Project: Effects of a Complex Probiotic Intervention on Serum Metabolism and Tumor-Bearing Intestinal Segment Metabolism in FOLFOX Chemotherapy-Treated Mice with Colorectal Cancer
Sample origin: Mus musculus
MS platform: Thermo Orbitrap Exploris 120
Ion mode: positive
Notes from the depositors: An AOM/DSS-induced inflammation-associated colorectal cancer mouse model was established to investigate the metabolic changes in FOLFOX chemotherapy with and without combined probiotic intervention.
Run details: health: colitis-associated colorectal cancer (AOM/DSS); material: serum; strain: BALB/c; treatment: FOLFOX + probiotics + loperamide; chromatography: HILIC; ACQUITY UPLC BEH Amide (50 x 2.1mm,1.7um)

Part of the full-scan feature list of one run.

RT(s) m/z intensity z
272 790.882 1.3e5 2
272 740.358 1.0e5 2
272 164.074 7.1e4 -
273 205.118 2.6e5 -
273 219.134 1.4e5 -
273 272.124 8.1e4 -
274 820.869 2.0e6 2
274 110.071 1.8e6 -
274 770.345 5.1e5 2
274 831.860 3.0e5 2
274 318.130 1.4e5 -
274 781.336 9.2e4 -
274 402.098 7.2e4 -
274 842.848 7.1e4 -
275 359.125 2.0e5 1
275 142.027 1.0e5 -
275 241.118 9.2e4 -
275 318.202 7.6e4 -
276 898.919 4.5e5 2
276 848.395 1.5e5 2
276 606.942 1.3e5 3
276 375.099 1.2e5 -
276 599.615 9.8e4 3
276 386.124 8.3e4 -
276 430.162 7.8e4 -
277 281.048 1.8e5 -
277 675.008 1.1e5 -
277 290.171 8.2e4 -
277 1095.666 8.0e4 2
278 304.162 1.1e6 1
278 293.171 5.8e5 1
278 262.051 5.2e5 -
278 217.155 4.4e5 1
278 982.989 3.7e5 -
278 982.739 3.1e5 2
278 983.490 1.6e5 -
278 247.165 1.5e5 -
278 178.059 1.5e5 -
278 206.055 1.4e5 -
278 982.487 1.4e5 -
278 977.243 9.3e4 -
278 506.758 7.1e4 -
279 275.160 2.6e5 -
279 1092.417 1.5e5 -
279 1094.040 7.7e4 1
279 1092.038 7.3e4 -
279 1094.290 7.3e4 -
279 158.165 7.0e4 -
280 276.155 7.3e5 1
280 1090.291 9.4e4 -
280 1093.914 9.2e4 -
280 262.140 8.8e4 -
281 221.150 8.9e5 1
281 239.001 8.6e4 -
282 1093.791 1.1e5 -
282 1092.165 8.9e4 -
282 266.173 7.8e4 -
282 427.095 2.1e5 1
282 307.150 1.7e5 -
282 370.074 8.2e4 -
283 375.224 8.2e5 -
283 289.140 3.4e5 -
283 156.069 2.4e5 -
283 1093.541 1.4e5 1
283 1095.915 7.4e4 2
283 399.145 7.0e4 -
284 110.071 2.1e6 1
284 157.074 3.2e5 -
284 156.070 2.3e5 -
284 613.159 2.0e5 1
284 642.325 1.5e5 3
285 171.096 2.0e5 -
285 204.147 1.5e5 -
285 1094.164 7.3e4 2
286 242.642 3.1e6 2
286 484.277 5.5e5 1
286 95.060 1.2e5 -
286 1095.539 1.0e5 1
286 203.163 7.7e4 -
286 82.053 7.3e4 -
286 277.175 7.8e4 -
286 175.144 7.4e4 -
287 205.155 9.3e5 1
287 70.065 5.4e5 -
287 216.134 8.0e4 -
287 200.023 7.2e4 -
288 115.087 1.8e6 1
288 218.150 2.4e5 -
288 156.083 2.1e5 -
288 238.155 8.2e4 -
289 189.135 2.1e6 1
289 106.086 1.5e5 -
289 124.087 1.3e5 -
289 172.108 7.8e4 -
289 70.065 6.3e5 1
289 279.686 3.0e5 2
290 188.139 4.6e5 1
291 971.819 1.1e5 -
291 1038.898 8.7e4 -
291 301.152 8.2e4 -
292 1093.418 2.0e5 -
292 147.113 2.2e6 -
292 175.129 5.5e5 -
292 1090.542 1.9e5 -
292 971.709 1.3e5 -
292 219.083 7.1e4 -
293 1092.920 3.4e5 -
293 272.018 1.6e5 -
293 874.539 1.4e5 -
293 874.438 1.1e5 -
293 1095.290 7.9e4 2
293 175.179 7.9e4 -
293 876.638 7.7e4 -
293 175.092 7.5e4 -
293 175.056 7.3e4 -
294 191.139 2.1e6 1
294 240.111 4.2e5 -
294 521.272 3.5e5 -
294 174.124 3.3e5 -
294 521.021 2.8e5 2
294 260.172 1.8e5 -
294 1092.545 1.7e5 -
294 876.240 1.7e5 -
294 197.101 1.2e5 -
294 253.096 1.1e5 -
294 971.930 1.0e5 -
294 969.706 9.0e4 -
294 1038.520 7.4e4 2
295 1092.795 3.0e5 -
295 1092.670 2.7e5 2
295 1090.792 2.0e5 -
295 260.197 2.0e5 -
295 971.597 1.9e5 -
295 1091.042 1.4e5 -
295 1092.292 1.2e5 -
295 694.359 8.1e4 3
295 923.575 7.6e4 -
295 319.161 5.7e5 1
295 130.097 3.4e5 -
295 1090.667 2.1e5 -
295 1091.167 1.2e5 -
295 874.639 1.1e5 -
295 973.818 9.3e4 -
295 331.148 8.7e4 -
295 1091.292 7.4e4 2
295 974.040 7.3e4 -
295 1094.794 6.9e4 -
296 158.092 4.7e5 -
296 1093.293 2.0e5 -
296 1090.918 1.6e5 1
296 876.439 1.4e5 -
296 876.140 1.4e5 -
296 973.598 9.5e4 3
296 1038.772 9.2e4 -
296 148.110 7.7e4 -
296 274.013 7.2e4 -
296 252.134 6.8e4 -
297 130.086 2.5e6 1
297 176.116 1.0e6 1
297 297.145 1.5e5 -
297 972.040 8.0e4 -
297 1093.045 2.6e5 -
297 191.077 1.6e5 -
297 971.486 1.3e5 -
297 169.094 1.2e5 -
297 874.838 9.3e4 -
297 874.739 8.3e4 -
297 1039.147 7.6e4 -
298 175.115 1.3e6 -
298 175.106 2.0e5 -
298 291.155 1.6e5 -
298 144.102 1.2e5 -
298 971.375 1.0e5 -
298 971.263 9.0e4 -
299 157.108 2.2e5 -
299 876.341 1.5e5 -
299 876.040 1.4e5 2
299 1090.416 1.3e5 -
299 214.647 9.9e4 -
299 875.940 8.4e4 -
299 973.708 8.3e4 -
300 84.081 7.4e5 1
300 1038.646 9.3e4 -
300 147.105 8.2e4 -
300 311.171 6.9e4 -
300 161.129 2.7e6 1
300 357.250 6.5e5 1
300 175.135 1.1e5 -
300 179.129 7.0e4 -
302 208.156 2.0e5 -
302 973.376 7.4e4 -
303 175.111 5.4e5 -
303 156.070 1.3e5 -
303 391.961 7.8e4 -
304 369.250 2.3e5 1
304 874.336 1.0e5 -
304 876.737 6.9e4 -
305 175.115 9.7e5 -
305 228.090 9.8e4 -
306 309.166 2.9e6 1
306 175.143 6.3e5 1
306 151.626 2.2e5 2
306 152.071 1.5e5 -
306 273.144 9.8e4 -
306 298.187 2.9e5 1
307 104.071 4.3e5 -
308 197.989 8.9e4 -
311 301.141 1.2e5 -
311 616.177 6.8e4 -
312 250.178 1.1e5 -
313 206.152 1.7e5 2
316 83.060 1.3e6 1
316 177.139 8.0e4 -
316 120.081 1.5e5 -
316 99.092 9.1e4 -
316 165.139 7.6e4 -
316 127.098 7.6e4 -
316 191.154 7.6e4 -
320 146.081 1.9e5 -
321 122.081 9.1e5 -
325 130.159 4.3e5 1
325 246.197 8.3e4 -
326 260.212 9.8e4 -
339 250.988 9.8e4 -
340 83.060 5.9e5 -
342 338.342 2.1e5 1
344 83.060 5.5e5 -
344 647.460 1.1e5 1
358 74.097 1.6e6 -
